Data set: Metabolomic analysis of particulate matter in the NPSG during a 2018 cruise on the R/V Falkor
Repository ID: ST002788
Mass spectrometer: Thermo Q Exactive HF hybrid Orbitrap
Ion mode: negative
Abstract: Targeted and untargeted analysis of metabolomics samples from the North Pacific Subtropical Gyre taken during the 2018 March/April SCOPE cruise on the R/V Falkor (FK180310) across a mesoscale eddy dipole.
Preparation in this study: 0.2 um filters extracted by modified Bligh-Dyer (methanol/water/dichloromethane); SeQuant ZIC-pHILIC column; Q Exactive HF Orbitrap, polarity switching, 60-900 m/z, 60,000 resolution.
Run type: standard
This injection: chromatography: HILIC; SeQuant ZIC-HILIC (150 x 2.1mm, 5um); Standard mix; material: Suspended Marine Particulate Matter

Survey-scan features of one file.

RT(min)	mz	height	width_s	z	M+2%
10.55	65.997	3.7e5	6	-	-
10.55	124.051	2.7e5	24	-	-
10.55	111.055	2.3e5	12	-	-
10.55	138.066	2.2e5	21	-	-
10.55	125.035	1.9e5	9	-	-
10.55	93.008	1.8e5	12	-	-
10.55	133.040	1.7e5	11	-	-
10.55	114.019	1.6e5	16	-	-
10.55	150.030	1.1e5	5	-	-
10.55	80.916	9.2e4	7	-	-
10.56	111.044	1.4e5	20	-	-
10.58	68.013	5.3e5	8	-	-
10.58	95.024	2.6e5	14	-	-
10.58	108.019	2.4e5	9	-	-
10.58	99.019	1.7e5	6	-	-
10.58	92.049	1.1e5	7	-	-
10.58	263.114	9.6e4	13	-	-
10.58	213.025	8.9e4	10	-	-
10.59	92.024	5.6e5	10	-	-
10.59	93.033	4.2e5	29	-	-
10.59	129.018	3.8e5	73	-	-
10.59	137.024	1.2e5	7	-	-
10.59	96.976	1.1e5	7	-	-
10.63	404.057	9.0e4	9	-	-
10.64	60.975	1.3e5	7	-	-
10.66	60.967	5.2e5	5	-	-
10.66	109.941	2.1e5	20	-	-
10.66	311.897	1.5e5	41	-	-
10.66	196.025	1.2e5	23	-	-
10.67	145.061	6.1e5	14	-	-
10.67	227.288	1.7e5	14	-	-
10.69	105.045	4.2e5	6	-	-
10.69	134.035	3.5e5	5	-	-
10.69	61.027	2.8e5	39	-	-
10.69	146.071	1.2e5	8	-	-
10.69	97.065	1.1e5	15	-	-
10.70	65.013	5.3e5	4	-	-
10.70	136.051	4.9e5	5	-	-
10.70	92.024	4.9e5	5	-	-
10.70	66.009	4.5e5	7	-	-
10.70	163.062	4.2e5	5	-	-
10.70	157.051	3.5e5	7	-	-
10.70	107.024	3.5e5	5	-	-
10.70	110.035	3.4e5	5	-	-
10.70	122.035	3.2e5	9	-	-
10.70	363.079	2.8e5	13	-	-
10.70	98.024	1.9e5	64	-	-
10.70	185.082	1.4e5	20	-	-
10.70	149.046	1.4e5	7	-	-
10.70	127.050	1.4e5	11	-	-
10.70	111.019	1.2e5	6	-	-
10.70	808.120	1.2e5	10	-	-
10.70	99.019	1.2e5	12	-	-
10.70	171.102	9.1e4	5	-	-
10.72	206.075	1.5e5	52	-	-
10.73	61.017	6.7e5	5	-	-
10.73	101.023	1.0e5	7	-	-
10.75	60.870	4.3e5	9	-	-
10.75	60.974	1.8e5	29	-	-
10.79	61.005	1.7e5	5	-	-
10.79	60.979	1.5e5	22	-	-
10.81	94.989	4.7e5	22	-	-
10.81	243.124	1.1e5	14	-	-
10.82	131.045	3.3e5	15	-	-
10.84	184.937	1.8e5	33	-	-
10.84	157.000	1.7e5	23	-	-
10.84	414.541	1.5e5	21	-	-
10.84	312.398	1.3e5	6	-	-
10.85	61.017	7.1e5	4	-	-
10.85	134.960	1.6e5	100	-	-
10.85	149.962	9.7e4	19	-	-
10.87	114.935	3.0e5	62	-	-
10.87	174.940	1.9e5	64	-	-
10.87	157.015	1.2e5	22	-	-
10.88	60.869	5.6e5	16	-	-
10.88	213.149	8.5e4	10	-	-
10.91	102.055	1.8e5	14	-	-
10.91	193.973	1.1e5	7	-	-
10.91	233.103	9.4e4	13	-	-
10.93	61.027	2.8e5	44	-	-
10.93	60.957	1.9e5	14	-	-
10.93	96.976	9.4e4	10	-	-
10.94	133.051	1.7e5	9	-	-
10.94	808.121	1.5e5	5	-	-
10.94	146.072	1.3e5	10	-	-
10.96	60.967	4.5e5	5	-	-
10.96	110.035	1.4e5	16	-	-
10.96	121.040	1.4e5	8	-	-
10.96	185.082	9.1e4	14	-	-
10.99	202.073	1.1e5	5	-	-
10.99	312.896	1.1e5	6	-	-
11.00	61.017	7.3e5	5	-	-
11.00	227.284	1.9e5	35	-	-
11.00	144.056	1.0e5	7	-	-
11.02	60.967	6.2e5	5	-	-
11.02	136.979	7.6e4	12	-	-
11.03	95.024	1.4e5	9	-	-
11.05	60.870	3.7e5	12	-	-
11.05	343.064	1.8e5	16	-	-
11.05	74.024	1.3e5	17	-	-
11.05	187.097	7.8e4	8	-	-
11.06	105.935	1.6e5	49	-	-
11.06	221.067	1.2e5	20	-	-
11.06	208.949	1.1e5	29	-	-
11.08	131.035	1.6e5	6	-	-
11.08	139.937	1.3e5	38	-	-
11.08	60.975	1.3e5	6	-	-
11.08	94.963	1.2e5	14	-	-
11.09	245.087	3.9e5	16	-	-
11.09	104.034	1.9e5	12	-	-
11.09	221.999	1.5e5	11	-	-
11.11	78.958	1.4e5	28	-	-
11.11	263.098	1.2e5	12	-	-
11.12	96.969	4.3e5	16	-	-
11.12	150.959	1.3e5	22	-	-
11.14	61.036	2.4e5	19	-	-
11.14	383.044	2.2e5	10	-	-
11.14	382.551	2.1e5	6	-	-
11.15	193.973	1.4e5	21	-	-
11.15	111.936	9.5e4	11	-	-
11.17	215.092	1.2e5	32	-	-
11.18	61.017	6.1e5	5	-	-
11.18	92.049	8.1e4	8	-	-
11.21	130.040	5.4e5	4	-	-
11.21	157.051	4.5e5	4	-	-
11.21	118.040	3.6e5	13	-	-
11.21	187.062	1.8e5	22	-	-
11.21	160.051	1.7e5	14	-	-
11.21	203.093	1.6e5	26	-	-
11.23	61.001	5.1e5	3	-	-
11.23	191.056	2.4e5	53	-	-
11.23	149.962	1.0e5	52	-	-
11.23	312.897	9.5e4	19	-	-
11.24	61.027	3.0e5	11	-	-
11.26	228.089	1.3e5	13	-	-
11.26	311.399	1.0e5	9	-	-
11.26	141.000	7.9e4	6	-	-
11.27	68.013	5.2e5	9	-	-
11.27	65.013	5.1e5	13	-	-
11.27	82.040	2.6e5	9	-	-
11.27	125.035	1.9e5	19	-	-
11.27	93.008	1.7e5	10	-	-
11.27	144.066	1.7e5	10	-	-
11.27	170.045	9.4e4	8	-	-
11.29	148.051	4.1e5	9	-	-
11.29	128.034	3.5e5	14	-	-
11.29	228.036	1.6e5	13	-	-
11.29	136.948	9.3e4	6	-	-
11.30	144.056	1.9e5	21	-	-
11.30	119.024	1.4e5	12	-	-
11.30	134.071	1.3e5	7	-	-
11.30	266.056	1.3e5	17	-	-
11.30	184.062	9.8e4	6	-	-
11.30	225.089	8.6e4	9	-	-
11.30	89.023	8.6e4	11	-	-
11.32	173.009	1.0e5	9	-	-
11.32	289.130	8.9e4	17	-	-
11.33	243.124	1.1e5	6	-	-
11.33	224.878	9.5e4	10	-	-
11.33	139.050	8.2e4	6	-	-
11.35	61.017	6.2e5	5	-	-
11.35	120.056	4.5e5	9	-	-
11.35	121.051	4.2e5	9	-	-
11.35	171.067	4.0e5	9	-	-
11.35	123.055	3.8e5	9	-	-
11.35	163.062	3.8e5	9	-	-
11.35	82.029	3.7e5	10	-	-
11.35	122.035	3.6e5	10	-	-
11.35	107.024	3.0e5	9	-	-
11.35	202.073	2.1e5	6	-	-
11.35	90.009	2.1e5	13	-	-
11.35	198.078	1.9e5	17	-	-
11.35	121.040	1.9e5	14	-	-
11.35	173.082	1.9e5	8	-	-
11.35	185.082	1.9e5	22	-	-
11.35	108.019	1.7e5	13	-	-
11.35	172.062	1.6e5	5	-	-
11.35	186.025	1.5e5	9	-	-
11.35	146.071	1.4e5	6	-	-
11.35	133.040	1.3e5	6	-	-
11.35	116.024	1.3e5	6	-	-
11.35	201.077	1.2e5	26	-	-
11.35	135.055	1.2e5	5	-	-
11.35	191.093	1.0e5	5	-	-
11.36	91.029	7.6e5	15	-	-
11.36	92.024	5.0e5	9	-	-
11.36	105.045	4.6e5	9	-	-
11.36	136.051	4.6e5	8	-	-
11.36	134.035	4.1e5	9	-	-
11.36	150.066	3.6e5	11	-	-
11.36	81.045	3.4e5	11	-	-
11.36	186.078	3.2e5	5	-	-
11.36	175.061	2.8e5	15	-	-
11.36	147.067	2.7e5	13	-	-
11.36	124.051	2.5e5	12	-	-
11.36	65.997	2.5e5	13	-	-
11.36	111.055	2.3e5	6	-	-
11.36	149.046	1.7e5	14	-	-
11.36	75.008	1.7e5	16	-	-
11.36	99.019	1.5e5	13	-	-
11.36	97.040	1.4e5	6	-	-
11.36	150.030	1.3e5	5	-	-
11.36	213.149	1.0e5	21	-	-
11.38	137.035	1.2e5	14	-	-
11.38	328.046	7.8e4	13	-	-
11.39	131.082	7.5e5	12	-	-
11.39	174.088	5.2e5	13	-	-
11.39	102.055	1.6e5	19	-	-
11.41	146.045	6.3e5	14	-	-
11.41	808.121	1.0e5	14	-	-
11.45	60.967	5.1e5	10	-	-
11.45	60.974	2.1e5	14	-	-
11.45	214.081	1.7e5	57	-	-
11.45	177.040	1.6e5	67	-	-
11.45	103.039	9.9e4	8	-	-
11.47	60.870	5.6e5	8	-	-
11.47	121.051	4.3e5	5	-	-
11.47	196.025	1.3e5	28	-	-
11.47	160.051	1.2e5	14	-	-
11.47	157.086	8.0e4	9	-	-
11.48	220.944	1.0e5	7	-	-
11.50	161.045	5.2e5	78	-	-
11.50	184.937	1.4e5	19	-	-
11.51	227.285	1.5e5	15	-	-
11.53	60.967	6.5e5	12	-	-
11.53	192.972	3.8e5	270	-	-
11.53	61.036	2.0e5	27	-	-
11.53	403.556	1.3e5	20	-	-
11.54	123.901	9.4e4	5	-	-
11.56	254.698	1.9e5	14	-	-
11.56	560.876	1.2e5	14	-	-
11.56	208.950	1.1e5	10	-	-
11.57	61.027	3.0e5	23	-	-
11.57	143.070	1.5e5	85	-	-
11.60	134.046	6.2e5	21	-	-
11.60	121.040	1.8e5	9	-	-
11.60	259.119	1.6e5	41	-	-
11.60	375.029	1.6e5	19	-	-
11.60	311.897	1.3e5	22	-	-
11.62	60.979	1.5e5	13	-	-
11.62	84.008	1.5e5	49	-	-
11.63	131.035	2.6e5	7	-	-
11.63	149.046	1.4e5	15	-	-
11.63	216.089	1.4e5	10	-	-
11.63	137.035	1.3e5	9	-	-
11.65	61.003	3.7e5	11	-	-
11.65	227.281	1.9e5	30	-	-
11.65	172.010	1.7e5	11	-	-
11.66	189.040	2.0e5	57	-	-
11.66	88.039	1.3e5	11	-	-
11.66	164.046	1.1e5	5	-	-
11.68	119.060	8.0e4	8	-	-
11.69	132.029	5.7e5	13	-	-
11.69	176.025	1.5e5	13	-	-
11.71	60.869	6.0e5	9	-	-
11.71	61.027	2.6e5	20	-	-
11.71	117.003	1.5e5	102	-	-
11.71	139.937	1.3e5	37	-	-
11.72	245.939	1.1e5	15	-	-
11.74	74.024	1.6e5	20	-	-
11.74	150.959	1.5e5	42	-	-
11.74	354.063	1.3e5	14	-	-
11.74	92.049	9.5e4	14	-	-
11.75	60.975	2.0e5	20	-	-
11.75	144.056	2.0e5	14	-	-
11.75	226.054	1.6e5	6	-	-
11.75	133.040	1.3e5	12	-	-
11.75	205.994	1.2e5	5	-	-
11.75	94.963	1.0e5	7	-	-
11.77	174.040	5.4e5	12	-	-
11.77	118.040	3.9e5	6	-	-
11.77	198.078	2.1e5	6	-	-
11.78	112.039	2.7e5	14	-	-
11.78	214.021	1.4e5	9	-	-
11.78	245.034	1.2e5	6	-	-
11.78	136.947	1.0e5	6	-	-
11.80	221.972	5.0e5	10	-	-
11.80	122.024	3.4e5	15	-	-
11.81	61.017	7.6e5	7	-	-
11.81	196.025	1.4e5	19	-	-
11.81	279.963	9.6e4	5	-	-
11.83	127.039	1.6e5	31	-	-
11.83	105.959	1.3e5	41	-	-
11.83	158.008	1.1e5	13	-	-
11.83	237.125	9.2e4	11	-	-
11.83	193.973	8.7e4	7	-	-
11.84	171.138	1.2e5	18	-	-
11.84	89.023	9.0e4	14	-	-
11.86	171.102	1.2e5	7	-	-
11.86	157.000	1.0e5	14	-	-
11.86	111.936	1.0e5	26	-	-
11.87	339.905	4.1e5	100	-	-
11.87	105.935	3.3e5	5	-	-
11.87	560.876	3.1e5	5	-	-
11.87	198.956	2.7e5	5	-	-
11.87	61.010	1.3e5	15	-	-
11.87	111.019	1.2e5	24	-	-
11.87	250.922	9.3e4	6	-	-
11.87	134.984	8.7e4	8	-	-
11.89	224.878	1.1e5	22	-	-
11.89	256.236	1.0e5	9	-	-
11.89	95.979	9.6e4	6	-	-
11.90	269.044	1.3e5	11	-	-
11.92	60.967	7.2e5	8	-	-
11.94	225.089	1.4e5	9	-	-
11.94	307.028	1.4e5	13	-	-
11.95	311.897	1.2e5	14	-	-
11.97	157.997	1.6e5	67	-	-
11.97	61.010	1.6e5	12	-	-
11.97	139.937	1.2e5	9	-	-
11.98	148.051	5.9e5	14	-	-
11.98	163.062	5.6e5	11	-	-
11.98	136.051	5.1e5	14	-	-
11.98	162.067	3.0e5	12	-	-
11.98	189.078	2.5e5	12	-	-
11.98	187.062	2.3e5	12	-	-
11.98	146.035	1.8e5	14	-	-
11.98	254.698	1.8e5	19	-	-
11.98	133.040	1.6e5	7	-	-
11.98	164.046	1.4e5	10	-	-
11.98	96.056	1.2e5	8	-	-
11.98	255.923	1.1e5	9	-	-
12.00	121.051	6.1e5	5	-	-
12.00	131.035	4.9e5	9	-	-
12.00	118.040	4.6e5	10	-	-
12.00	175.062	3.2e5	9	-	-
12.00	133.051	2.8e5	11	-	-
12.00	90.009	2.0e5	10	-	-
12.00	116.024	1.9e5	10	-	-
12.00	277.130	1.8e5	58	-	-
12.00	172.062	1.7e5	16	-	-
12.00	144.056	1.7e5	10	-	-
12.00	146.071	1.6e5	15	-	-
12.00	93.008	1.5e5	10	-	-
12.00	146.024	1.4e5	49	-	-
12.00	203.093	1.3e5	29	-	-
12.00	190.073	1.2e5	15	-	-
12.00	111.044	1.1e5	6	-	-
12.00	184.062	1.1e5	10	-	-
12.00	210.078	1.0e5	10	-	-
12.00	246.018	8.6e4	14	-	-
12.03	68.013	6.5e5	5	-	-
12.03	65.013	5.9e5	20	-	-
12.03	134.035	5.3e5	14	-	-
12.03	82.040	4.6e5	6	-	-
12.03	66.009	3.6e5	20	-	-
12.03	65.997	3.5e5	7	-	-
12.03	138.066	3.3e5	10	-	-
12.03	186.078	2.9e5	10	-	-
12.03	110.035	2.9e5	11	-	-
12.03	149.046	2.8e5	13	-	-
12.03	124.051	2.5e5	9	-	-
12.03	202.073	2.2e5	9	-	-
12.03	201.077	1.9e5	12	-	-
12.03	137.035	1.7e5	11	-	-
12.03	166.061	1.7e5	9	-	-
12.03	96.008	1.4e5	16	-	-
12.03	178.062	9.9e4	10	-	-
12.03	271.105	9.8e4	9	-	-
12.03	100.039	9.8e4	8	-	-
12.03	165.077	9.6e4	13	-	-
12.03	150.030	8.5e4	7	-	-
12.04	148.961	7.3e5	484	-	-
12.04	213.149	1.1e5	26	-	-
12.06	73.028	4.3e5	31	-	-
12.06	95.024	3.6e5	9	-	-
12.06	61.027	3.3e5	5	-	-
12.06	125.035	2.5e5	8	-	-
12.06	160.051	1.9e5	14	-	-
12.06	134.071	1.7e5	21	-	-
12.06	311.398	1.6e5	14	-	-
12.06	114.019	1.3e5	9	-	-
12.06	99.019	1.3e5	18	-	-
12.06	289.130	1.2e5	18	-	-
12.06	233.191	1.0e5	6	-	-
12.07	215.092	1.3e5	29	-	-
12.09	310.898	1.9e5	12	-	-
12.10	60.974	1.8e5	28	-	-
12.13	60.869	6.4e5	10	-	-
12.15	61.009	1.7e5	5	-	-
12.15	134.960	8.4e4	19	-	-
12.16	239.017	3.1e5	14	-	-
12.16	60.016	1.0e5	7	-	-
12.16	189.040	9.0e4	6	-	-
12.18	60.869	4.5e5	13	-	-
12.18	60.976	1.4e5	15	-	-
12.18	157.086	8.9e4	9	-	-
12.21	101.023	5.9e5	13	-	-
12.21	171.138	1.3e5	13	-	-
12.22	382.551	2.0e5	14	-	-
12.22	227.282	2.0e5	37	-	-
12.22	157.000	9.2e4	15	-	-
12.24	61.017	7.1e5	12	-	-
12.24	120.056	6.9e5	4	-	-
12.24	134.035	6.6e5	5	-	-
12.24	122.035	6.4e5	10	-	-
12.24	105.045	6.4e5	13	-	-
12.24	163.062	6.2e5	5	-	-
12.24	65.013	6.1e5	4	-	-
12.24	121.051	5.9e5	4	-	-
